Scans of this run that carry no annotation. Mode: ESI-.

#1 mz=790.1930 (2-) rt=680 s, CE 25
Product m/z & rel_int \\
253.218 & 7 \\
255.234 & 18 \\
281.250 & 88 \\
448.324 & 3 \\
466.332 & 7 \\
730.579 & 100 \\

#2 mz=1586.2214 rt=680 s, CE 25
Product m/z & rel_int \\
80.260 & 6 \\
100.862 & 5 \\
159.293 & 6 \\
255.234 & 11 \\
259.246 & 7 \\
279.235 & 12 \\
281.249 & 100 \\
301.951 & 5 \\
301.973 & 5 \\
303.234 & 74 \\
307.265 & 15 \\
494.366 & 9 \\
584.307 & 7 \\
730.578 & 67 \\
754.580 & 19 \\
756.600 & 21 \\
770.750 & 6 \\
780.594 & 71 \\

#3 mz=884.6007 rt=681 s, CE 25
Product m/z & rel_int \\
112.985 & 100 \\
281.247 & 3 \\
301.903 & 3 \\
331.265 & 3 \\
332.269 & 4 \\
333.276 & 2 \\
824.603 & 4 \\

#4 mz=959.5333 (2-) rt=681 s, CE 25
Product m/z & rel_int \\
83.013 & 6 \\
87.008 & 47 \\
101.023 & 6 \\
126.056 & 7 \\
138.056 & 5 \\
142.051 & 16 \\
179.858 & 5 \\
290.089 & 100 \\
291.094 & 12 \\
316.088 & 6 \\
500.726 & 7 \\
617.678 & 6 \\
650.113 & 6 \\
688.177 & 7 \\
959.528 & 22 \\

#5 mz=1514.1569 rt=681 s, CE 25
Product m/z & rel_int \\
76.603 & 6 \\
123.569 & 5 \\
198.775 & 7 \\
253.162 & 6 \\
255.235 & 21 \\
256.909 & 6 \\
279.234 & 91 \\
281.250 & 100 \\
283.266 & 32 \\
305.248 & 9 \\
307.266 & 83 \\
417.271 & 6 \\
740.886 & 6 \\
742.541 & 47 \\
768.557 & 38 \\
1000.510 & 6 \\
1156.847 & 6 \\

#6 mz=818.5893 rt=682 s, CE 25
Product m/z & rel_int \\
140.011 & 2 \\
253.218 & 2 \\
255.234 & 7 \\
267.234 & 13 \\
269.250 & 8 \\
281.250 & 100 \\
282.253 & 76 \\
283.259 & 37 \\
295.265 & 7 \\
301.218 & 3 \\
303.234 & 3 \\
305.250 & 3 \\
311.273 & 4 \\
355.266 & 24 \\
480.312 & 2 \\
492.348 & 3 \\
493.352 & 5 \\
494.353 & 4 \\
750.544 & 2 \\
756.597 & 2 \\
757.598 & 6 \\
758.596 & 76 \\

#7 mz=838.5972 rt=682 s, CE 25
Product m/z & rel_int \\
156.198 & 6 \\
199.176 & 4 \\
212.824 & 5 \\
244.247 & 5 \\
255.235 & 9 \\
281.253 & 5 \\
303.234 & 100 \\
305.252 & 5 \\
331.267 & 12 \\
492.353 & 8 \\
594.136 & 5 \\
665.947 & 5 \\
778.582 & 38 \\

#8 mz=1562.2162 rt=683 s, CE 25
Product m/z & rel_int \\
253.219 & 3 \\
255.234 & 12 \\
279.234 & 3 \\
281.250 & 100 \\
282.255 & 4 \\
283.266 & 2 \\
466.335 & 3 \\
492.350 & 5 \\
730.579 & 41 \\
756.594 & 44 \\
757.592 & 2 \\
790.599 & 2 \\

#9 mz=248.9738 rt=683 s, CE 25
Product m/z & rel_int \\
112.985 & 1 \\
210.779 & 1 \\
212.173 & 1 \\
224.079 & 1 \\
248.974 & 100 \\

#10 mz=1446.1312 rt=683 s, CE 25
Product m/z & rel_int \\
78.958 & 3 \\
140.012 & 3 \\
227.202 & 2 \\
255.234 & 100 \\
256.237 & 3 \\
279.232 & 2 \\
281.250 & 84 \\
436.285 & 8 \\
462.302 & 3 \\
674.512 & 13 \\
700.531 & 57 \\
1361.463 & 2 \\

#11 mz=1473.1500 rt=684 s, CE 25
Product m/z & rel_int \\
232.906 & 2 \\
255.234 & 71 \\
256.236 & 17 \\
281.250 & 100 \\
282.253 & 31 \\
305.251 & 4 \\
436.285 & 7 \\
462.300 & 5 \\
700.533 & 38 \\
701.536 & 39 \\
726.550 & 4 \\
726.916 & 3 \\
989.116 & 3 \\

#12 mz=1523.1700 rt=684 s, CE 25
Product m/z & rel_int \\
85.637 & 12 \\
99.422 & 12 \\
151.608 & 12 \\
155.553 & 14 \\
203.642 & 15 \\
255.234 & 70 \\
281.250 & 100 \\
282.254 & 20 \\
283.243 & 17 \\
305.252 & 17 \\
327.234 & 25 \\
357.282 & 45 \\
383.906 & 12 \\
515.391 & 14 \\
515.492 & 12 \\
700.537 & 29 \\
701.533 & 25 \\
716.563 & 19 \\
776.563 & 37 \\
777.569 & 31 \\
1189.889 & 15 \\
1371.544 & 16 \\

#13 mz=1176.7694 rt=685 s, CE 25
Product m/z & rel_int \\
89.024 & 78 \\
101.024 & 75 \\
113.024 & 61 \\
119.035 & 28 \\
143.034 & 55 \\
161.045 & 92 \\
179.057 & 100 \\
221.067 & 49 \\
301.952 & 31 \\
407.776 & 20 \\
644.599 & 29 \\
806.653 & 31 \\
1130.765 & 93 \\

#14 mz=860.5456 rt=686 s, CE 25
Product m/z & rel_int \\
112.940 & 12 \\
112.985 & 60 \\
281.250 & 31 \\
283.265 & 63 \\
285.261 & 27 \\
298.008 & 17 \\
329.250 & 100 \\
336.034 & 15 \\
589.903 & 16 \\
792.555 & 68 \\

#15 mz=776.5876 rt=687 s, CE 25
Product m/z & rel_int \\
140.011 & 3 \\
229.196 & 4 \\
241.217 & 4 \\
253.217 & 13 \\
255.234 & 76 \\
267.234 & 6 \\
269.250 & 79 \\
281.248 & 4 \\
283.243 & 20 \\
303.234 & 14 \\
327.235 & 43 \\
329.249 & 39 \\
331.265 & 10 \\
357.281 & 100 \\
418.274 & 4 \\
436.285 & 10 \\
446.307 & 5 \\
448.320 & 3 \\
464.316 & 12 \\
466.332 & 14 \\
478.332 & 6 \\
716.562 & 56 \\

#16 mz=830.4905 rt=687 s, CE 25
Product m/z & rel_int \\
164.927 & 2 \\
168.043 & 3 \\
223.964 & 4 \\
255.234 & 7 \\
279.234 & 5 \\
281.250 & 100 \\
301.948 & 2 \\
307.263 & 3 \\
355.269 & 4 \\
411.208 & 6 \\
506.329 & 3 \\
520.238 & 11 \\
546.255 & 3 \\
770.572 & 25 \\
830.489 & 36 \\

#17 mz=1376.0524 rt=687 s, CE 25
Product m/z & rel_int \\
139.158 & 4 \\
227.200 & 5 \\
245.887 & 7 \\
255.234 & 100 \\
281.249 & 72 \\
436.282 & 9 \\
674.518 & 30 \\
700.533 & 30 \\
708.521 & 7 \\

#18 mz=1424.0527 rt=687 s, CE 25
Product m/z & rel_int \\
255.234 & 34 \\
281.250 & 100 \\
301.947 & 2 \\
418.274 & 3 \\
436.286 & 9 \\
700.531 & 43 \\
1246.217 & 2 \\
1424.047 & 4 \\

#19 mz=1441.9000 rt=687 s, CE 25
Product m/z & rel_int \\
87.008 & 44 \\
113.024 & 21 \\
162.083 & 17 \\
201.860 & 20 \\
255.237 & 25 \\
281.249 & 75 \\
290.090 & 100 \\
493.013 & 20 \\
917.579 & 20 \\
1200.478 & 21 \\
1441.880 & 49 \\

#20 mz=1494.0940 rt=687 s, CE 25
Product m/z & rel_int \\
118.073 & 11 \\
127.962 & 10 \\
255.236 & 30 \\
281.250 & 100 \\
282.253 & 18 \\
283.266 & 37 \\
285.262 & 14 \\
303.232 & 20 \\
305.250 & 19 \\
329.251 & 57 \\
348.714 & 11 \\
700.536 & 38 \\
792.555 & 33 \\

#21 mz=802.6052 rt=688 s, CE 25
Product m/z & rel_int \\
253.218 & 3 \\
269.250 & 7 \\
281.250 & 100 \\
357.281 & 28 \\
460.323 & 3 \\
462.301 & 3 \\
478.333 & 8 \\
742.579 & 35 \\

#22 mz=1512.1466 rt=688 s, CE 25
Product m/z & rel_int \\
255.234 & 24 \\
281.249 & 100 \\
303.233 & 4 \\
305.251 & 2 \\
418.270 & 4 \\
436.284 & 8 \\
700.532 & 41 \\

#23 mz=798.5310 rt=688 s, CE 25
Product m/z & rel_int \\
89.023 & 10 \\
96.960 & 9 \\
163.163 & 4 \\
168.043 & 6 \\
185.069 & 4 \\
267.234 & 47 \\
269.249 & 30 \\
281.250 & 100 \\
283.265 & 29 \\
284.269 & 15 \\
295.267 & 8 \\
305.251 & 38 \\
306.253 & 47 \\
307.257 & 16 \\
323.085 & 4 \\
729.290 & 5 \\
730.542 & 52 \\
733.406 & 5 \\

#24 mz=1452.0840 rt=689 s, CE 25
Product m/z & rel_int \\
78.958 & 3 \\
140.012 & 2 \\
253.219 & 2 \\
255.234 & 14 \\
259.244 & 7 \\
281.250 & 83 \\
282.253 & 3 \\
303.234 & 100 \\
418.273 & 2 \\
436.286 & 6 \\
446.307 & 4 \\
464.317 & 14 \\
700.531 & 34 \\
750.547 & 43 \\

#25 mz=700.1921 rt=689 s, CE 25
Product m/z & rel_int \\
253.218 & 3 \\
255.234 & 16 \\
281.250 & 100 \\
418.274 & 3 \\
436.285 & 8 \\

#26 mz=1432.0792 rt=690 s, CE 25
Product m/z & rel_int \\
140.011 & 3 \\
196.038 & 2 \\
253.219 & 2 \\
255.234 & 12 \\
267.234 & 25 \\
269.250 & 13 \\
281.250 & 100 \\
282.254 & 4 \\
283.265 & 9 \\
295.266 & 4 \\
436.287 & 5 \\
700.532 & 28 \\
730.544 & 28 \\

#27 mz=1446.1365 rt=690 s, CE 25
Product m/z & rel_int \\
253.218 & 4 \\
255.234 & 15 \\
281.250 & 100 \\
282.254 & 4 \\
436.285 & 6 \\
700.531 & 45 \\
701.534 & 3 \\

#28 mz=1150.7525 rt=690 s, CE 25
Product m/z & rel_int \\
89.024 & 84 \\
101.024 & 48 \\
119.034 & 32 \\
121.969 & 34 \\
143.034 & 53 \\
161.045 & 78 \\
170.087 & 29 \\
179.056 & 89 \\
221.067 & 40 \\
301.956 & 61 \\
558.234 & 39 \\
1104.739 & 100 \\

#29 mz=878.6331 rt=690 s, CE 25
Product m/z & rel_int \\
111.894 & 15 \\
327.235 & 36 \\
329.249 & 32 \\
357.282 & 100 \\
818.607 & 76 \\

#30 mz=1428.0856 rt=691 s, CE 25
Product m/z & rel_int \\
253.217 & 2 \\
255.233 & 6 \\
281.250 & 100 \\
436.286 & 3 \\
462.301 & 5 \\
700.531 & 19 \\
726.548 & 19 \\

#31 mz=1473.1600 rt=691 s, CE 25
Product m/z & rel_int \\
253.218 & 5 \\
255.234 & 12 \\
256.235 & 3 \\
281.250 & 100 \\
282.253 & 28 \\
283.259 & 3 \\
301.903 & 3 \\
303.232 & 2 \\
306.253 & 3 \\
418.271 & 2 \\
436.286 & 6 \\
700.533 & 22 \\
701.535 & 22 \\
726.546 & 5 \\
727.555 & 5 \\

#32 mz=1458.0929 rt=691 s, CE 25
Product m/z & rel_int \\
253.219 & 3 \\
255.235 & 5 \\
267.234 & 7 \\
281.250 & 100 \\
283.262 & 2 \\
295.266 & 11 \\
436.286 & 4 \\
700.533 & 25 \\
726.547 & 8 \\
730.545 & 4 \\
756.559 & 8 \\
808.917 & 2 \\
1156.304 & 2 \\

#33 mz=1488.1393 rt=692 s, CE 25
Product m/z & rel_int \\
253.217 & 8 \\
255.234 & 9 \\
281.250 & 100 \\
282.254 & 5 \\
418.273 & 3 \\
436.287 & 6 \\
700.532 & 39 \\
701.540 & 2 \\
726.549 & 5 \\

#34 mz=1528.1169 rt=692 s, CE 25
Product m/z & rel_int \\
76.987 & 8 \\
77.188 & 8 \\
79.654 & 7 \\
99.465 & 7 \\
138.181 & 9 \\
168.923 & 8 \\
281.249 & 60 \\
282.253 & 21 \\
301.843 & 11 \\
301.985 & 11 \\
303.234 & 91 \\
305.252 & 10 \\
329.250 & 100 \\
464.314 & 25 \\
678.806 & 10 \\
750.550 & 37 \\
776.571 & 43 \\
783.007 & 12 \\
879.234 & 11 \\

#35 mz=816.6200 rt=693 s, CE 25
Product m/z & rel_int \\
279.234 & 100 \\
281.250 & 88 \\
307.265 & 73 \\
308.270 & 4 \\
466.331 & 6 \\
492.348 & 7 \\
494.362 & 7 \\
756.594 & 97 \\

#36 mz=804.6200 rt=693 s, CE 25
Product m/z & rel_int \\
168.043 & 3 \\
253.219 & 3 \\
255.234 & 35 \\
269.250 & 97 \\
281.250 & 100 \\
282.253 & 6 \\
283.254 & 2 \\
329.251 & 8 \\
357.280 & 8 \\
474.339 & 3 \\
480.317 & 3 \\
492.347 & 9 \\
744.585 & 68 \\

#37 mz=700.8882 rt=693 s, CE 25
Product m/z & rel_int \\
253.218 & 9 \\
255.234 & 8 \\
281.250 & 100 \\
282.253 & 12 \\
418.273 & 3 \\
436.285 & 7 \\

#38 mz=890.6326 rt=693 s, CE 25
Product m/z & rel_int \\
78.958 & 7 \\
152.995 & 17 \\
183.833 & 5 \\
193.183 & 5 \\
251.287 & 5 \\
301.946 & 7 \\
311.275 & 11 \\
327.235 & 7 \\
329.250 & 6 \\
339.329 & 29 \\
350.877 & 5 \\
355.266 & 100 \\
364.055 & 6 \\
474.340 & 7 \\
475.325 & 12 \\
492.345 & 17 \\
803.562 & 12 \\
830.611 & 40 \\

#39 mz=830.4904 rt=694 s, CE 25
Product m/z & rel_int \\
78.958 & 7 \\
168.043 & 21 \\
281.250 & 41 \\
355.266 & 2 \\
520.238 & 5 \\
769.622 & 4 \\
770.630 & 100 \\
830.483 & 10 \\

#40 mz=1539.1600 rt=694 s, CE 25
Product m/z & rel_int \\
75.165 & 3 \\
87.130 & 3 \\
103.674 & 3 \\
168.168 & 3 \\
214.732 & 3 \\
259.243 & 5 \\
281.249 & 21 \\
282.255 & 5 \\
303.234 & 100 \\
304.238 & 28 \\
305.248 & 3 \\
329.253 & 14 \\
330.254 & 4 \\
464.317 & 15 \\
750.549 & 26 \\
751.550 & 29 \\
776.557 & 5 \\
777.571 & 7 \\
1036.111 & 3 \\
1091.423 & 3 \\

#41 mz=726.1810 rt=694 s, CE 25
Product m/z & rel_int \\
281.250 & 100 \\
444.290 & 3 \\
462.302 & 8 \\

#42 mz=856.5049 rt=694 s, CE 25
Product m/z & rel_int \\
168.043 & 4 \\
281.249 & 13 \\
283.266 & 31 \\
301.950 & 3 \\
305.250 & 100 \\
307.264 & 3 \\
411.211 & 3 \\
508.345 & 6 \\
546.256 & 8 \\
796.588 & 30 \\
856.505 & 18 \\

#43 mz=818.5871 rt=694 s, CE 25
Product m/z & rel_int \\
255.234 & 6 \\
259.245 & 6 \\
267.233 & 8 \\
269.250 & 11 \\
279.234 & 24 \\
280.237 & 23 \\
281.249 & 43 \\
282.253 & 20 \\
283.258 & 6 \\
295.266 & 7 \\
303.234 & 100 \\
307.266 & 13 \\
308.269 & 11 \\
309.274 & 6 \\
327.234 & 5 \\
329.250 & 3 \\
446.307 & 3 \\
464.317 & 13 \\
750.547 & 31 \\
758.597 & 51 \\

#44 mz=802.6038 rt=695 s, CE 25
Product m/z & rel_int \\
78.958 & 3 \\
253.218 & 7 \\
255.234 & 8 \\
269.250 & 4 \\
279.235 & 4 \\
281.250 & 100 \\
283.265 & 3 \\
285.260 & 2 \\
295.265 & 39 \\
309.281 & 5 \\
329.250 & 23 \\
357.281 & 15 \\
383.298 & 11 \\
460.324 & 3 \\
462.305 & 2 \\
464.319 & 3 \\
478.332 & 7 \\
490.334 & 3 \\
715.537 & 2 \\
742.579 & 52 \\

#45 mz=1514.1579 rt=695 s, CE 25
Product m/z & rel_int \\
281.250 & 100 \\
282.253 & 3 \\
303.234 & 3 \\
444.291 & 3 \\
462.301 & 7 \\
700.531 & 3 \\
726.547 & 35 \\
727.554 & 2 \\

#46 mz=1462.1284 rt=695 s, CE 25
Product m/z & rel_int \\
140.010 & 2 \\
253.218 & 12 \\
255.234 & 16 \\
281.250 & 100 \\
282.254 & 10 \\
436.285 & 10 \\
700.530 & 39 \\
701.527 & 3 \\
702.538 & 4 \\
727.549 & 3 \\
857.521 & 2 \\

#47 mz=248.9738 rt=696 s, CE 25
Product m/z & rel_int \\
93.924 & 1 \\
112.985 & 1 \\
248.974 & 100 \\

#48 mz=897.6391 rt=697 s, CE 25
Product m/z & rel_int \\
112.985 & 100 \\
133.918 & 4 \\
281.251 & 13 \\
282.255 & 6 \\
305.251 & 5 \\
348.301 & 5 \\
769.628 & 10 \\
837.629 & 7 \\

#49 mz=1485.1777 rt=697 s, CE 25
Product m/z & rel_int \\
87.008 & 3 \\
126.148 & 2 \\
196.169 & 2 \\
253.218 & 8 \\
255.235 & 5 \\
281.250 & 100 \\
282.253 & 6 \\
290.089 & 5 \\
307.266 & 3 \\
436.285 & 3 \\
444.292 & 3 \\
462.304 & 4 \\
700.527 & 23 \\
726.548 & 22 \\
727.558 & 5 \\
783.155 & 2 \\

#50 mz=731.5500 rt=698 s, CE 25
Product m/z & rel_int \\
118.156 & 2 \\
140.011 & 2 \\
196.037 & 3 \\
253.218 & 14 \\
254.223 & 7 \\
255.234 & 35 \\
256.237 & 23 \\
267.234 & 43 \\
268.237 & 29 \\
269.250 & 8 \\
270.253 & 6 \\
281.250 & 100 \\
282.253 & 84 \\
283.265 & 11 \\
284.268 & 12 \\
301.901 & 3 \\
442.916 & 2 \\
449.330 & 3 \\
466.331 & 5 \\
467.333 & 4 \\
481.315 & 3 \\
493.351 & 3 \\

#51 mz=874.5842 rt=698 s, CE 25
Product m/z & rel_int \\
112.985 & 100 \\
141.069 & 5 \\
152.947 & 5 \\
156.946 & 5 \\
255.234 & 11 \\
281.253 & 4 \\
287.095 & 5 \\
711.425 & 5 \\

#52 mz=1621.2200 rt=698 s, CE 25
Product m/z & rel_int \\
168.043 & 3 \\
224.070 & 2 \\
255.234 & 33 \\
256.238 & 7 \\
281.250 & 100 \\
282.253 & 25 \\
283.265 & 31 \\
284.268 & 8 \\
309.281 & 20 \\
310.285 & 6 \\
508.345 & 5 \\
509.346 & 2 \\
772.589 & 64 \\
773.593 & 60 \\
832.610 & 3 \\
833.621 & 3 \\

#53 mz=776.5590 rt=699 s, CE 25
Product m/z & rel_int \\
241.218 & 5 \\
253.217 & 3 \\
255.234 & 29 \\
269.250 & 6 \\
281.249 & 2 \\
285.260 & 8 \\
301.902 & 2 \\
303.234 & 6 \\
329.250 & 100 \\
331.265 & 2 \\
357.281 & 4 \\
446.306 & 4 \\
464.317 & 14 \\
478.333 & 2 \\
716.564 & 14 \\
776.563 & 22 \\

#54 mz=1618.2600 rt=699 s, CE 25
Product m/z & rel_int \\
78.958 & 12 \\
82.022 & 2 \\
168.043 & 16 \\
205.692 & 3 \\
255.234 & 3 \\
281.249 & 34 \\
282.253 & 7 \\
283.265 & 4 \\
284.267 & 2 \\
296.528 & 3 \\
309.281 & 7 \\
445.787 & 2 \\
673.933 & 3 \\
743.609 & 25 \\
744.615 & 23 \\
769.626 & 100 \\
770.629 & 95 \\
771.623 & 3 \\
772.594 & 11 \\
773.591 & 6 \\
798.604 & 5 \\
906.504 & 2 \\

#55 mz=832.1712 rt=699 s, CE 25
Product m/z & rel_int \\
168.042 & 3 \\
255.234 & 26 \\
281.250 & 100 \\
283.265 & 33 \\
309.281 & 16 \\
508.346 & 3 \\
772.589 & 46 \\

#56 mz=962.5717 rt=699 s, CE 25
Product m/z & rel_int \\
83.013 & 3 \\
89.024 & 36 \\
101.024 & 32 \\
113.024 & 15 \\
118.966 & 4 \\
119.035 & 16 \\
143.035 & 8 \\
146.961 & 31 \\
149.046 & 3 \\
161.045 & 15 \\
174.956 & 100 \\
179.056 & 20 \\
183.216 & 3 \\
184.967 & 3 \\
242.864 & 3 \\
311.297 & 3 \\
592.570 & 13 \\
623.032 & 4 \\
736.607 & 6 \\
754.626 & 10 \\
916.676 & 62 \\

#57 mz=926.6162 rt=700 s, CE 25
Product m/z & rel_int \\
112.985 & 100 \\
150.312 & 2 \\
281.249 & 2 \\
434.561 & 2 \\

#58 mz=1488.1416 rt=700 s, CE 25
Product m/z & rel_int \\
253.218 & 19 \\
255.233 & 14 \\
281.250 & 100 \\
282.253 & 3 \\
436.286 & 7 \\
464.315 & 2 \\
700.532 & 45 \\
726.553 & 3 \\

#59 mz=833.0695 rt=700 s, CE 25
Product m/z & rel_int \\
168.043 & 3 \\
255.234 & 11 \\
281.250 & 100 \\
282.253 & 19 \\
283.265 & 31 \\
284.269 & 7 \\
309.281 & 8 \\
508.343 & 4 \\
772.590 & 19 \\
773.593 & 22 \\

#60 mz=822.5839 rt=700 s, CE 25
Product m/z & rel_int \\
106.898 & 3 \\
168.043 & 5 \\
218.808 & 3 \\
247.980 & 3 \\
255.234 & 11 \\
281.171 & 3 \\
281.250 & 100 \\
283.265 & 34 \\
305.250 & 4 \\
309.281 & 10 \\
336.831 & 3 \\
772.587 & 35 \\

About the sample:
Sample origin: Homo sapiens
Acquired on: ABI Sciex 6600 TripleTOF
Genotype: circLARP2 knockout
Strain: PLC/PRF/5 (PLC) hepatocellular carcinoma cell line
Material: Cultured cells
This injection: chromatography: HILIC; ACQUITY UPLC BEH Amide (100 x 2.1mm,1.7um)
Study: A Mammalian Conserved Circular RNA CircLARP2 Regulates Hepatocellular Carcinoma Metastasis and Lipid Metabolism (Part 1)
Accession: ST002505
